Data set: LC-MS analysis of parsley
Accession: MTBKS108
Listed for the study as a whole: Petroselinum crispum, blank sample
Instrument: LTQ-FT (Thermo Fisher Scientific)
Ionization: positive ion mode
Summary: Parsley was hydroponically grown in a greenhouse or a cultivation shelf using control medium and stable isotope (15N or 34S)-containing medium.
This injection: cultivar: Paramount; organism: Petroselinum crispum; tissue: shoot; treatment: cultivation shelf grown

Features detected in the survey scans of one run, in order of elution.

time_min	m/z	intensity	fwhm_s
47.74	360.2474	3.7e4	20
47.74	171.0907	3.7e4	21
47.74	650.9975	3.4e4	24
47.74	750.2009	3.2e4	32
47.74	649.1941	3.2e4	20
47.74	649.1115	3.0e4	22
47.74	648.1816	2.8e4	21
47.74	748.6384	2.8e4	32
47.74	689.1218	2.6e4	13
47.74	100.5692	2.6e4	17
47.74	747.0825	2.5e4	35
47.74	216.2801	2.5e4	21
47.74	171.1479	2.3e4	21
47.74	361.1712	2.3e4	21
47.74	650.3449	2.3e4	19
47.74	677.0205	2.3e4	35
47.74	155.3082	2.0e4	12
47.74	130.1134	2.0e4	19
47.74	145.4656	2.0e4	21
47.74	360.0070	2.0e4	14
47.74	171.2294	1.9e4	15
47.74	847.0639	1.7e4	19
47.77	646.1715	1.3e5	12
47.77	650.9616	1.2e5	20
47.77	656.2154	1.2e5	21
47.77	651.3486	1.1e5	28
47.77	130.4358	9.3e4	20
47.77	162.6054	5.5e4	18
47.77	324.8382	3.9e4	22
47.77	100.5456	3.9e4	14
47.77	440.5698	3.9e4	16
47.77	155.2636	3.7e4	21
47.77	145.4170	3.1e4	14
47.77	651.2965	3.0e4	28
47.77	217.1471	2.8e4	21
47.77	217.1902	2.8e4	21
47.77	100.5696	2.7e4	14
47.77	162.4805	2.6e4	16
47.77	262.6144	2.2e4	16
47.77	650.9010	2.1e4	28
47.77	325.8448	2.0e4	16
47.80	118.8381	1.2e5	8
47.80	187.1435	1.1e5	21
47.80	162.7322	1.1e5	8
47.80	108.5009	1.1e5	21
47.80	297.0417	1.0e5	20
47.80	360.1937	9.9e4	20
47.80	118.9047	9.5e4	6
47.80	360.5549	8.9e4	20
47.80	108.5577	8.9e4	20
47.80	296.7964	8.8e4	20
47.80	118.9380	8.7e4	8
47.80	216.5015	8.6e4	14
47.80	187.2262	7.1e4	18
47.80	439.6543	6.8e4	21
47.80	100.4978	6.7e4	15
47.80	130.0346	6.4e4	18
47.80	187.3093	6.3e4	14
47.80	100.5217	6.3e4	15
47.80	100.4973	6.1e4	22
47.80	145.3164	5.7e4	21
47.80	440.1121	5.5e4	16
47.80	100.4968	5.3e4	18
47.80	651.2601	4.9e4	24
47.80	649.1344	4.8e4	11
47.80	100.4729	4.8e4	21
47.80	145.3666	4.8e4	21
47.80	100.5211	4.7e4	20
47.80	145.3175	4.6e4	11
47.80	296.9599	4.6e4	21
47.80	296.8781	4.5e4	21
47.80	645.2015	4.4e4	22
47.80	360.3140	4.4e4	21
47.80	360.4344	4.3e4	21
47.80	118.7042	3.9e4	21
47.80	162.6070	3.9e4	14
47.80	187.1455	3.8e4	14
47.80	651.2756	3.8e4	24
47.80	651.2656	3.8e4	26
47.80	441.4910	3.8e4	14
47.80	441.0289	3.7e4	21
47.80	262.4541	3.7e4	16
47.80	651.2811	3.5e4	28
47.80	651.2862	3.4e4	24
47.80	262.4511	3.4e4	14
47.80	262.6206	3.3e4	9
47.80	258.5111	3.2e4	14
47.80	100.5207	3.0e4	19
47.80	437.8345	2.9e4	21
47.80	147.9171	2.9e4	16
47.80	651.3068	2.8e4	28
47.80	439.2079	2.8e4	16
47.80	145.2157	2.7e4	21
47.80	439.6664	2.6e4	16
47.80	651.3168	2.6e4	28
47.80	429.1352	2.5e4	14
47.80	108.6687	2.5e4	9
47.80	651.3216	2.5e4	31
47.80	100.5446	2.4e4	21
47.80	185.9864	2.4e4	11
